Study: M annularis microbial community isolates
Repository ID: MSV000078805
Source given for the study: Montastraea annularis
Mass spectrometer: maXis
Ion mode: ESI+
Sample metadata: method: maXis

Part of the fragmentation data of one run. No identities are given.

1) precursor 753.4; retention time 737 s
101.4 [0.37] 177.0 [0.34] 216.0 [0.34] 226.9 [0.61] 301.2 [0.41] 306.0 [0.32] 334.1 [0.30] 348.3 [0.51] 416.2 [0.34] 424.8 [0.36] 434.9 [0.35] 447.2 [0.34] 485.2 [0.39] 505.9 [0.37] 548.9 [0.43] 570.9 [0.31] 617.4 [0.41] 621.9 [0.32] 631.4 [0.37] 658.7 [0.31] 663.8 [0.31] 669.7 [0.39] 685.4 [1.00] 686.4 [0.66] 694.4 [0.31] 704.4 [0.35] 709.4 [0.86] 709.8 [0.36] 710.4 [0.70] 711.4 [0.75] 712.4 [0.38] 713.4 [0.34] 749.4 [0.31] 750.5 [0.41] 751.5 [0.53] 753.4 [0.37]

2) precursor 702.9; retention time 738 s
130.0 [0.13] 159.0 [0.51] 185.4 [0.16] 196.0 [0.13] 216.9 [0.16] 227.0 [0.88] 228.0 [0.15] 246.9 [0.14] 252.9 [0.16] 294.9 [0.21] 298.0 [0.21] 322.9 [0.13] 328.0 [0.13] 362.3 [0.13] 389.2 [0.13] 407.3 [0.13] 430.9 [1.00] 456.8 [0.13] 489.9 [0.14] 497.8 [0.13] 498.9 [0.24] 512.8 [0.21] 551.3 [0.15] 556.8 [0.13] 565.8 [0.15] 566.9 [0.25] 571.9 [0.16] 603.3 [0.21] 610.8 [0.13] 622.8 [0.18] 631.4 [0.20] 635.9 [0.13] 651.3 [0.24] 653.1 [0.13] 670.5 [0.18] 699.5 [0.21]

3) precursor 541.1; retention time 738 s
130.0 [0.31] 131.0 [0.28] 133.0 [0.43] 142.3 [0.20] 146.1 [0.34] 161.0 [0.33] 227.0 [0.60] 228.0 [0.37] 232.9 [0.22] 237.1 [0.33] 252.9 [0.34] 266.0 [0.27] 269.0 [0.30] 271.0 [0.31] 281.0 [0.22] 325.8 [0.25] 362.9 [0.24] 362.9 [0.44] 371.2 [0.22] 408.1 [0.26] 427.2 [0.23] 430.8 [0.32] 441.3 [0.22] 445.6 [0.20] 469.9 [0.34] 477.2 [0.25] 484.7 [0.23] 498.4 [0.33] 509.4 [0.34] 539.3 [0.25] 539.3 [0.28] 539.4 [0.40] 541.1 [1.00] 541.3 [0.34] 541.4 [0.28] 541.5 [0.23]

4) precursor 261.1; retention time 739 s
150.3 [0.01] 151.9 [0.11] 161.0 [0.08] 167.8 [0.09] 175.8 [0.06] 218.1 [0.07] 243.0 [0.08] 244.9 [0.09] 249.2 [0.12] 259.1 [0.07] 259.2 [0.16] 261.1 [0.06] 261.1 [1.00] 261.3 [0.06] 261.5 [0.06]

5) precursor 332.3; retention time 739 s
95.6 [0.19] 119.4 [0.30] 130.0 [0.20] 240.3 [0.17] 243.4 [0.09] 244.9 [0.14] 265.2 [0.14] 266.0 [0.45] 277.9 [0.21] 286.6 [0.03] 317.2 [0.13] 332.2 [0.26] 332.3 [0.08] 332.3 [1.00]

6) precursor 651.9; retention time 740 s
159.0 [0.23] 161.0 [0.22] 216.9 [0.29] 227.0 [1.00] 242.9 [0.25] 308.9 [0.24] 309.3 [0.25] 310.9 [0.21] 320.1 [0.21] 322.9 [0.28] 330.9 [0.44] 350.3 [0.20] 352.9 [0.28] 356.9 [0.21] 373.3 [0.31] 378.9 [0.39] 379.9 [0.27] 396.7 [0.32] 400.9 [0.21] 421.4 [0.28] 447.9 [0.26] 466.8 [0.20] 468.9 [0.24] 515.1 [0.21] 515.2 [0.28] 515.9 [0.21] 519.7 [0.21] 531.0 [0.25] 574.4 [0.22] 607.4 [0.22] 614.8 [0.21] 614.9 [0.26] 629.4 [0.24] 649.4 [0.24] 651.5 [0.21] 651.5 [0.21]

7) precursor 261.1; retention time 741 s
177.1 [0.11] 215.1 [0.10] 215.1 [0.13] 226.0 [0.02] 227.3 [0.13] 233.1 [0.15] 233.2 [0.05] 242.2 [0.03] 245.1 [0.07] 252.9 [0.12] 253.9 [0.10] 258.2 [0.12] 259.1 [0.12] 261.1 [1.00] 261.2 [0.10] 261.3 [0.10]

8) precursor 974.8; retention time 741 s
95.1 [0.26] 159.0 [0.26] 175.0 [0.20] 227.0 [1.00] 257.8 [0.20] 268.0 [0.21] 271.0 [0.29] 305.0 [0.21] 309.2 [0.21] 362.9 [0.23] 366.9 [0.21] 417.9 [0.25] 430.9 [0.26] 465.2 [0.21] 478.8 [0.23] 501.4 [0.21] 581.3 [0.25] 590.8 [0.24] 614.9 [0.20] 647.3 [0.23] 757.1 [0.27] 838.8 [0.25] 839.8 [0.22] 843.9 [0.20] 868.3 [0.20] 882.7 [0.27] 885.6 [0.25] 887.2 [0.22] 903.3 [0.20] 907.7 [0.21] 910.7 [0.22] 917.3 [0.28] 929.2 [0.21] 931.3 [0.22] 945.9 [0.21] 971.7 [0.22]

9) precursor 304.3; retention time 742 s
101.3 [0.11] 103.5 [0.10] 108.8 [0.09] 119.1 [0.05] 152.0 [0.09] 165.3 [0.06] 172.1 [0.08] 187.9 [0.09] 198.5 [0.07] 212.2 [0.24] 213.2 [0.08] 233.4 [0.06] 238.0 [0.10] 261.1 [0.09] 265.2 [0.07] 285.4 [0.01] 302.2 [0.08] 304.2 [0.02] 304.3 [1.00] 304.5 [0.05]

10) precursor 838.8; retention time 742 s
156.1 [0.21] 159.0 [0.37] 160.8 [0.21] 172.9 [0.25] 227.0 [1.00] 362.9 [0.37] 363.0 [0.22] 385.9 [0.24] 430.9 [0.20] 449.2 [0.20] 454.9 [0.24] 464.8 [0.24] 468.8 [0.20] 517.3 [0.25] 539.8 [0.23] 566.9 [0.56] 589.3 [0.32] 635.4 [0.21] 658.8 [0.20] 688.8 [0.27] 700.8 [0.20] 701.3 [0.23] 702.9 [0.35] 703.3 [0.23] 703.9 [0.25] 708.3 [0.26] 714.7 [0.30] 720.3 [0.22] 725.8 [0.20] 735.8 [0.20] 770.7 [0.25] 792.7 [0.30] 795.8 [0.21] 807.6 [0.21] 834.6 [0.22] 838.6 [0.35]

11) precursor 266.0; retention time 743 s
128.7 [0.04] 130.0 [1.00] 130.0 [0.29] 132.1 [0.10] 161.1 [0.24] 171.1 [0.27] 178.9 [0.21] 198.0 [0.29] 224.2 [0.26] 237.1 [0.30] 242.9 [0.34] 245.2 [0.29] 252.0 [0.30] 252.1 [0.23] 263.2 [0.27] 264.1 [0.31] 264.2 [0.54] 264.2 [0.30] 265.8 [0.07] 266.1 [0.27] 266.3 [0.29]

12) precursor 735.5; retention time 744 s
159.0 [0.39] 179.0 [0.62] 181.3 [0.33] 210.0 [0.52] 227.0 [1.00] 242.9 [0.41] 326.0 [0.40] 362.9 [0.43] 364.9 [0.40] 376.9 [0.46] 394.8 [0.71] 404.8 [0.36] 430.9 [0.69] 458.8 [0.34] 469.9 [0.42] 489.8 [0.41] 509.8 [0.42] 516.9 [0.59] 529.2 [0.43] 531.6 [0.33] 553.3 [0.33] 583.9 [0.36] 619.8 [0.36] 622.8 [0.43] 639.7 [0.36] 643.8 [0.59] 644.8 [0.62] 648.8 [0.39] 668.7 [0.35] 669.9 [0.59] 670.3 [0.34] 683.2 [0.34] 688.7 [0.45] 709.8 [0.44] 733.5 [0.39] 735.5 [0.86]
